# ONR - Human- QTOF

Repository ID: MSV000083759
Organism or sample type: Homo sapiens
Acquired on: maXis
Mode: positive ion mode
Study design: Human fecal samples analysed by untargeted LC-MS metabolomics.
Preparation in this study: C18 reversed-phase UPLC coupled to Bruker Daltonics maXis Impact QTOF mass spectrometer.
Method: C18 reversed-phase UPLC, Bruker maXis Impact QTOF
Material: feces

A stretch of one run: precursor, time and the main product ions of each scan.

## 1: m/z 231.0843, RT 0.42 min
[70.066:2201]
[84.081:477]
[98.975:542]
[109.071:464]
[111.043:481]
[114.055:1378]
[124.077:862]
[142.086:10000]
[143.089:595]
[144.076:499]
[146.091:525]
[167.049:542]
[229.154:6802]
[231.085:577]

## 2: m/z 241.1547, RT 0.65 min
[84.960:518]
[100.076:670]
[113.025:600]
[124.079:739]
[133.061:480]
[141.102:1188]
[179.120:569]
[195.076:1143]
[206.120:550]
[241.155:10000]

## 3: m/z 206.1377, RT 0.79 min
[84.961:733]
[116.049:1255]
[134.059:671]
[144.045:7422]
[145.044:690]
[148.040:2074]
[149.114:509]
[160.041:565]
[162.055:10000]
[190.082:540]

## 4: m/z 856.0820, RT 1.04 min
[233.078:409]
[235.057:10000]
[236.063:1788]
[239.086:210]
[253.071:210]
[644.006:3086]
[645.010:680]

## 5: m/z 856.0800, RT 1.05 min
[232.097:227]
[235.058:10000]
[236.061:1545]
[644.008:3328]
[645.012:608]

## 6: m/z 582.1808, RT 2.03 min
[139.041:302]
[151.039:2150]
[152.041:231]
[165.053:200]
[173.059:235]
[181.050:315]
[285.076:349]
[303.087:10000]
[304.090:1978]
[305.090:317]
[558.015:228]

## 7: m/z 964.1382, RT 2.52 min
[158.964:491]
[343.114:1796]
[344.120:562]
[644.010:10000]
[645.012:1730]

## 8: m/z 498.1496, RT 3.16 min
[153.054:1959]
[154.062:735]
[185.081:10000]
[186.084:1197]
[206.054:659]
[209.080:753]
[223.055:595]
[227.093:791]
[259.067:1030]
[268.069:591]
[317.084:1931]
[369.117:598]
[403.091:685]
[471.113:1066]

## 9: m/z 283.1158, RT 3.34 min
[110.058:411]
[124.088:406]
[125.059:435]
[128.070:787]
[141.066:411]
[144.065:1478]
[172.060:3447]
[177.137:641]
[206.037:332]
[219.151:347]
[247.144:450]
[265.151:1351]
[281.136:1560]
[283.116:10000]

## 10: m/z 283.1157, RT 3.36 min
[99.045:675]
[109.074:814]
[121.070:966]
[125.060:826]
[137.061:707]
[137.097:625]
[144.065:1848]
[145.064:631]
[147.084:795]
[172.059:3086]
[188.027:934]
[265.140:3552]
[281.137:3406]
[283.115:10000]

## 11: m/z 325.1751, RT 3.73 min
[83.085:272]
[126.092:491]
[136.076:4377]
[137.060:543]
[137.078:395]
[164.071:10000]
[165.074:817]
[182.081:1210]
[323.146:602]

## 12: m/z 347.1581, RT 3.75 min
[93.034:792]
[125.061:723]
[133.065:425]
[137.060:3462]
[138.068:600]
[148.074:641]
[151.040:1593]
[170.059:493]
[181.050:439]
[204.064:8467]
[210.044:569]
[327.134:466]
[345.143:1066]
[347.158:10000]
